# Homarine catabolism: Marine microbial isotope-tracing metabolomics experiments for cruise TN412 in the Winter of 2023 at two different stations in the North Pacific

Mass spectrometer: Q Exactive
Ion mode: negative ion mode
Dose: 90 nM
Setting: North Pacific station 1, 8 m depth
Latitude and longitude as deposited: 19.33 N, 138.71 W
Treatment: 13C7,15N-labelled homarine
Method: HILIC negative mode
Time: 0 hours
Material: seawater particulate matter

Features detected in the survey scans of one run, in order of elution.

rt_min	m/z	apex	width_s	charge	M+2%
9.83	296.688	1.6e5	16	-	-
9.83	216.898	1.2e5	28	-	-
9.83	282.735	5.9e4	11	-	-
9.83	302.682	5.6e4	12	-	-
9.83	167.851	5.2e4	12	-	-
9.85	292.005	1.9e5	24	-	-
9.85	298.686	1.3e5	22	-	-
9.85	286.731	1.2e5	28	-	-
9.85	266.735	7.2e4	16	-	-
9.85	181.842	6.4e4	12	-	-
9.85	78.905	5.4e4	8	-	-
9.86	220.894	1.2e5	25	-	-
9.86	392.820	7.6e4	23	-	-
9.86	360.872	7.6e4	9	-	-
9.86	393.913	6.0e4	14	-	-
9.86	207.899	5.6e4	6	-	-
9.88	73.028	2.3e5	157	-	-
9.89	284.733	1.2e5	27	-	-
9.89	388.640	6.5e4	15	-	-
9.91	218.896	2.2e5	27	-	-
9.91	358.874	1.5e5	9	-	-
9.92	169.849	7.7e4	17	-	-
9.92	123.764	3.2e4	21	-	-
9.94	354.878	6.5e4	8	-	-
9.94	414.164	6.0e4	9	-	-
9.94	117.018	2.9e4	5	-	-
9.96	93.033	1.9e5	109	-	-
9.96	214.082	1.5e5	14	-	-
9.96	61.017	8.9e4	5	-	-
9.96	269.961	6.7e4	15	-	-
9.96	339.904	5.9e4	15	-	-
9.96	284.268	4.8e4	22	-	-
9.96	151.039	3.4e4	43	-	-
9.97	162.901	4.2e4	11	-	-
9.97	212.132	3.9e4	57	-	-
9.99	118.910	1.0e5	22	-	-
9.99	222.818	5.3e4	8	-	-
9.99	267.963	4.4e4	15	-	-
9.99	283.638	4.3e4	37	-	-
10.00	171.066	9.4e4	8	-	-
10.02	163.896	9.7e4	15	-	-
10.02	61.027	7.0e4	22	-	-
10.02	166.957	5.8e4	17	-	-
10.02	332.860	3.0e4	7	-	-
10.03	83.024	1.6e5	6	-	-
10.03	107.035	1.5e5	6	-	-
10.03	165.894	1.2e5	17	-	-
10.03	91.029	1.1e5	4	-	-
10.03	109.040	1.0e5	12	-	-
10.03	92.024	5.3e4	7	-	-
10.03	127.075	4.8e4	11	-	-
10.05	120.908	9.1e4	23	-	-
10.05	224.875	4.2e4	14	-	-
10.06	116.928	1.9e5	27	-	-
10.06	99.019	2.7e4	8	-	-
10.08	239.140	4.0e4	10	-	-
10.08	157.011	3.5e4	23	-	-
10.09	87.044	2.2e5	38	-	-
10.09	228.932	7.9e4	16	-	-
10.09	80.011	5.6e4	28	-	-
10.09	146.024	4.2e4	38	-	-
10.11	122.967	1.3e5	16	-	-
10.11	188.939	8.4e4	19	-	-
10.11	179.034	5.5e4	9	-	-
10.13	90.970	2.2e5	34	-	-
10.13	335.017	4.9e4	8	-	-
10.13	312.012	4.9e4	12	-	-
10.13	135.044	2.4e4	8	-	-
10.14	172.957	1.9e5	14	-	-
10.14	154.947	7.3e4	17	-	-
10.14	272.019	6.8e4	18	-	-
10.14	283.630	3.9e4	23	-	-
10.14	293.176	3.4e4	7	-	-
10.16	253.093	1.4e5	10	-	-
10.16	162.959	1.2e5	16	-	-
10.16	337.907	8.4e4	20	-	-
10.16	206.047	8.0e4	19	-	-
10.16	156.942	7.2e4	18	-	-
10.16	146.965	2.7e4	17	-	-
10.17	117.091	7.8e4	36	-	-
10.19	333.019	5.7e4	11	-	-
10.19	235.121	4.0e4	20	-	-
10.19	74.993	3.7e4	13	-	-
10.19	328.925	3.7e4	7	-	-
10.19	173.957	3.6e4	11	-	-
10.19	250.037	3.5e4	15	-	-
10.19	79.956	3.2e4	30	-	-
10.20	148.112	3.6e4	42	-	-
10.20	134.972	2.3e4	4	-	-
10.22	168.049	9.1e4	34	-	-
10.22	222.915	5.8e4	12	-	-
10.22	123.901	3.8e4	18	-	-
10.25	106.040	2.2e5	6	-	-
10.25	61.002	1.7e5	6	-	-
10.25	227.058	2.0e4	10	-	-
10.27	180.926	3.8e4	8	-	-
10.27	212.876	3.3e4	10	-	-
10.27	346.872	2.7e4	6	-	-
10.28	121.028	1.1e5	96	-	-
10.28	224.013	6.7e4	7	-	-
10.30	61.027	6.7e4	8	-	-
10.30	61.036	6.7e4	12	-	-
10.30	71.013	4.4e4	42	-	-
10.30	239.140	2.9e4	5	-	-
10.31	74.961	7.2e4	19	-	-
10.33	187.097	1.0e5	13	-	-
10.33	165.019	8.2e4	29	-	-
10.33	310.036	3.0e4	9	-	-
10.33	157.050	2.9e4	9	-	-
10.34	326.007	8.9e4	6	-	-
10.34	135.894	7.8e4	27	-	-
10.34	215.033	4.4e4	11	-	-
10.34	228.070	4.1e4	14	-	-
10.34	189.076	3.9e4	12	-	-
10.34	161.045	3.4e4	35	-	-
10.34	137.891	2.6e4	21	-	-
10.36	136.891	1.7e5	30	-	-
10.36	324.009	6.7e4	6	-	-
10.36	140.071	4.5e4	8	-	-
10.36	162.838	2.8e4	7	-	-
10.37	121.943	4.5e4	16	-	-
10.37	74.024	3.5e4	17	-	-
10.37	229.071	2.0e4	6	-	-
10.39	237.124	1.9e5	19	1	-
10.39	166.036	1.2e5	10	-	-
10.39	132.029	1.1e5	9	-	-
10.39	119.946	9.2e4	17	-	-
10.39	156.997	7.5e4	8	-	-
10.39	150.055	4.9e4	8	-	-
10.39	212.960	3.7e4	11	-	-
10.39	109.040	3.5e4	17	-	-
10.40	110.898	3.3e4	20	-	-
10.40	212.876	3.2e4	12	-	-
10.40	226.933	3.1e4	19	-	-
10.40	211.278	3.1e4	6	-	-
10.40	199.805	2.6e4	14	-	-
10.42	126.903	7.5e4	19	-	-
10.42	172.948	4.1e4	13	-	-
10.44	106.040	2.3e5	6	-	-
10.44	210.932	1.8e5	17	-	-
10.44	140.872	1.2e5	17	-	-
10.44	61.036	5.5e4	19	-	-
10.44	164.839	5.3e4	11	-	-
10.44	225.026	5.3e4	13	-	-
10.44	210.842	4.7e4	15	-	-
10.44	154.880	4.3e4	17	-	-
10.44	132.056	4.0e4	9	-	-
10.44	361.975	3.7e4	24	-	-
10.44	132.953	2.9e4	11	-	-
10.44	329.923	2.9e4	11	-	-
10.44	135.044	2.5e4	9	-	-
10.44	116.982	2.5e4	26	-	-
10.44	123.718	1.9e4	11	-	-
10.45	330.919	1.2e5	14	-	-
10.45	170.996	1.0e5	18	-	-
10.45	286.912	8.2e4	18	-	-
10.45	312.909	7.7e4	16	-	-
10.45	155.910	7.1e4	13	-	-
10.45	130.956	6.9e4	14	-	-
10.45	242.104	6.0e4	20	-	-
10.45	162.842	5.8e4	19	-	-
10.45	223.029	5.1e4	15	-	-
10.45	154.993	5.1e4	7	-	-
10.45	174.946	4.9e4	13	-	-
10.45	132.899	4.2e4	35	-	-
10.45	188.092	4.1e4	23	-	-
10.45	212.839	3.7e4	8	-	-
10.45	293.176	3.6e4	19	-	-
10.45	114.895	3.5e4	17	-	-
10.45	152.986	3.5e4	19	-	-
10.45	288.909	3.5e4	21	-	-
10.45	314.906	3.0e4	10	-	-
10.45	268.976	3.0e4	9	-	-
10.47	275.078	5.4e4	15	-	-
10.47	179.034	5.4e4	10	-	-
10.47	270.798	3.8e4	20	-	-
10.47	209.934	3.6e4	17	-	-
10.47	116.892	3.3e4	16	-	-
10.47	166.835	3.1e4	6	-	-
10.47	108.936	2.4e4	12	-	-
10.48	130.995	6.2e4	16	-	-
10.48	258.921	5.6e4	17	-	-
10.48	328.169	5.2e4	18	-	-
10.48	61.027	4.6e4	21	-	-
10.48	138.970	2.8e4	24	-	-
10.50	152.883	1.1e5	19	-	-
10.50	128.998	8.4e4	15	-	-
10.50	268.801	6.4e4	14	-	-
10.51	406.903	2.2e5	15	1	-
10.51	304.016	7.0e4	20	-	-
10.51	105.018	5.0e4	9	-	-
10.51	332.917	4.7e4	15	-	-
10.51	149.045	4.7e4	13	-	-
10.51	204.825	4.2e4	15	-	-
10.51	363.972	3.7e4	19	-	-
10.51	61.005	3.6e4	29	-	-
10.51	369.050	3.2e4	6	-	-
10.51	138.032	3.1e4	17	-	-
10.51	114.935	2.6e4	24	-	-
10.53	306.013	5.1e4	21	-	-
10.53	266.804	3.7e4	12	-	-
10.53	208.845	3.4e4	18	-	-
10.53	174.077	2.9e4	18	-	-
10.54	96.921	2.4e5	22	-	-
10.54	169.098	1.4e5	22	-	-
10.54	143.045	7.8e4	6	-	-
10.54	129.892	4.1e4	17	-	-
10.54	131.889	3.8e4	17	-	-
10.56	132.885	1.1e5	27	-	-
10.56	132.867	9.4e4	43	-	-
10.56	134.864	6.7e4	31	-	-
10.56	127.050	4.1e4	11	-	-
10.56	81.045	3.9e4	7	-	-
10.56	347.891	3.3e4	27	-	-
10.56	86.024	2.6e4	22	-	-
10.56	290.007	2.6e4	7	-	-
10.56	262.784	2.5e4	11	-	-
10.57	150.886	1.0e5	19	-	-
10.59	128.891	2.1e5	11	-	-
10.59	61.003	1.2e5	8	-	-
10.59	155.011	1.1e5	7	-	-
10.59	148.863	1.0e5	26	-	-
10.59	95.975	8.3e4	20	-	-
10.59	108.901	4.8e4	21	-	-
10.59	116.003	2.6e4	8	-	-
10.59	110.925	2.6e4	10	-	-
10.60	346.891	2.0e5	29	-	-
10.60	196.065	1.4e5	37	-	-
10.60	106.922	1.9e4	8	-	-
10.62	206.822	1.7e4	8	-	-
10.64	78.958	2.6e4	23	-	-
10.64	212.017	2.5e4	36	-	-
10.65	96.959	1.3e5	4	-	-
10.65	157.907	7.9e4	5	-	-
10.65	214.081	7.2e4	21	-	-
10.65	232.925	6.2e4	20	-	-
10.65	134.883	2.5e4	14	-	-
10.65	172.061	2.4e4	6	-	-
10.65	159.066	2.2e4	9	-	-
10.67	198.954	3.5e4	26	-	-
10.68	348.888	9.4e4	25	-	-
10.70	215.009	2.2e4	13	-	-
10.71	61.017	3.7e4	25	-	-
10.71	65.013	2.9e4	15	-	-
10.71	244.911	2.7e4	27	-	-
10.71	187.061	2.4e4	12	-	-
10.73	112.985	8.5e4	10	-	-
10.73	136.862	3.2e4	40	-	-
10.74	106.040	2.0e5	5	-	-
10.74	83.024	9.3e4	47	-	-
10.74	140.071	2.1e4	6	-	-
10.76	123.763	1.7e4	9	-	-
10.76	293.176	1.4e4	9	-	-
10.81	197.808	1.2e5	4	-	-
10.81	195.811	1.1e5	4	-	-
10.81	160.841	8.8e4	4	-	-
10.81	199.805	5.7e4	8	-	-
10.81	291.067	3.9e4	11	-	-
10.81	211.278	2.0e4	8	-	-
10.81	328.169	1.9e4	27	-	-
10.82	72.942	2.4e5	20	-	-
10.82	199.170	1.6e4	8	-	-
10.84	289.070	7.6e4	13	-	-
10.87	217.048	9.7e4	13	-	-
10.87	171.019	2.2e4	31	-	-
10.89	696.665	3.3e4	10	-	-
10.89	91.029	3.2e4	19	-	-
10.89	109.040	2.3e4	25	-	-
10.90	134.894	2.1e5	6	-	-
10.90	270.911	1.8e4	31	-	-
10.90	163.039	1.7e4	11	-	-
10.90	154.087	1.3e4	7	-	-
10.92	181.071	1.9e4	13	-	-
10.93	268.914	4.0e4	40	-	-
10.93	207.030	3.9e4	8	-	-
10.93	69.008	1.8e4	8	-	-
10.95	288.877	1.0e5	41	-	-
10.95	219.045	3.3e4	14	-	-
10.95	100.003	1.8e4	14	-	-
10.96	61.002	6.4e4	6	-	-
10.96	129.018	6.1e4	8	-	-
10.96	128.034	1.5e4	7	-	-
10.96	157.086	1.3e4	6	-	-
10.98	106.040	2.2e5	4	-	-
10.98	132.056	3.8e4	7	-	-
10.98	289.877	1.1e4	5	-	-
10.98	100.984	9.7e3	7	-	-
11.00	286.880	1.2e5	41	-	-
11.00	327.120	5.1e4	8	-	-
11.00	168.024	2.1e4	7	-	-
11.00	143.071	1.5e4	5	-	-
11.01	87.008	1.4e5	35	-	-
11.01	154.017	1.1e5	11	-	-
11.01	99.008	2.9e4	47	-	-
11.01	165.040	2.1e4	30	-	-
11.03	89.023	1.0e5	52	-	-
11.03	201.000	1.6e4	6	-	-
11.03	473.283	1.5e4	7	-	-
11.03	226.932	1.3e4	5	-	-
11.04	135.029	2.3e5	6	1	-
11.04	107.035	4.2e4	9	-	-
11.04	149.045	3.5e4	8	-	-
11.04	191.056	1.5e4	10	-	-
11.06	157.010	3.4e4	10	-	-
11.06	210.899	2.8e4	28	-	-
11.06	287.880	1.6e4	18	-	-
11.07	290.874	2.5e4	31	-	-
11.07	162.982	1.5e4	25	-	-
11.09	114.935	2.1e4	32	-	-
11.09	92.024	2.0e4	8	-	-
11.09	86.024	1.6e4	11	-	-
11.09	61.037	1.4e4	8	-	-
11.11	694.668	2.6e4	21	-	-
11.11	161.045	1.2e4	9	-	-
11.12	68.995	6.5e4	27	-	-
11.12	199.004	2.5e4	11	-	-
11.14	245.043	1.7e5	9	-	-
11.14	208.902	4.0e4	24	-	-
11.14	194.804	2.0e4	14	-	-
11.14	94.994	1.9e4	29	-	-
11.14	110.916	1.8e4	14	-	-
11.14	839.338	1.8e4	5	-	-
11.15	97.972	6.1e4	32	-	-
11.15	73.028	5.5e4	6	-	-
11.15	61.998	2.8e4	8	-	-
11.15	132.921	2.4e4	28	-	-
11.17	117.018	1.4e5	14	-	-
11.17	130.050	3.6e4	36	-	-
11.17	694.003	3.3e4	14	-	-
11.17	250.049	3.3e4	46	-	-
11.17	130.924	3.3e4	24	-	-
11.17	148.891	2.7e4	29	-	-
11.17	160.061	2.3e4	15	-	-
11.17	461.992	2.1e4	16	-	-
11.17	498.992	1.8e4	14	-	-
11.17	515.994	1.5e4	10	-	-
11.17	624.995	1.2e4	8	-	-
11.17	212.017	1.1e4	7	-	-
11.18	125.945	6.6e4	16	-	-
11.18	144.991	2.9e4	24	-	-
11.18	226.869	2.9e4	13	-	-
11.18	305.977	2.8e4	11	-	-
11.18	460.993	2.6e4	16	-	-
11.18	625.994	2.2e4	7	-	-
11.18	840.004	2.1e4	22	-	-
11.18	196.801	1.6e4	10	-	-
11.18	249.056	1.2e4	6	-	-
11.20	74.939	2.4e5	17	-	-
11.20	193.979	2.0e5	14	-	-
11.20	89.969	1.9e5	15	-	-
11.20	197.973	1.4e5	13	-	-
11.20	301.983	5.5e4	13	-	-
11.20	303.980	5.0e4	13	-	-
11.20	203.056	4.7e4	10	-	-
11.20	695.333	4.4e4	4	-	-
11.20	250.976	4.3e4	11	-	-
11.20	91.966	4.2e4	10	-	-
11.20	199.970	3.3e4	14	-	-
11.20	355.985	3.3e4	16	-	-
11.20	327.486	3.0e4	8	-	-
11.20	198.023	2.4e4	13	-	-
11.20	695.999	2.4e4	17	-	-
11.20	407.989	2.4e4	8	-	-
11.20	838.672	2.3e4	14	-	-
11.20	382.487	2.3e4	9	-	-
11.20	173.081	2.2e4	10	-	-
11.20	358.980	2.1e4	8	-	-
11.20	696.665	2.1e4	12	-	-
11.20	408.988	2.0e4	4	-	-
11.20	463.988	1.8e4	7	-	-
11.20	517.990	1.7e4	10	-	-
11.20	836.677	1.4e4	5	-	-
11.20	96.008	1.4e4	11	-	-
11.20	190.936	1.1e4	8	-	-
11.22	331.480	3.2e4	17	-	-
11.22	410.986	1.9e4	6	-	-
11.22	130.956	1.5e4	26	-	-
11.22	69.008	1.5e4	7	-	-
11.22	146.024	1.4e4	8	-	-
11.22	146.966	1.2e4	7	-	-
11.23	329.483	5.2e4	15	-	-
11.23	356.983	5.1e4	8	-	-
11.23	106.922	5.0e4	15	-	-
11.23	328.485	5.0e4	12	-	-
11.23	108.919	4.5e4	13	-	-
11.23	131.034	4.1e4	36	-	-
11.23	409.986	3.5e4	13	-	-
11.23	838.006	3.5e4	15	-	-
11.23	354.986	3.2e4	15	-	-
11.23	246.982	3.0e4	13	-	-
11.23	84.990	2.7e4	23	-	-
11.23	299.986	2.4e4	12	-	-
11.23	490.491	2.2e4	10	-	-
11.23	489.491	1.9e4	14	-	-
11.23	436.488	1.3e4	5	-	-
11.25	144.969	1.1e5	13	-	-
11.25	123.948	8.1e4	20	-	-
11.25	112.998	8.0e4	24	-	-
11.25	330.482	5.6e4	15	-	-
11.25	462.990	4.4e4	13	-	-
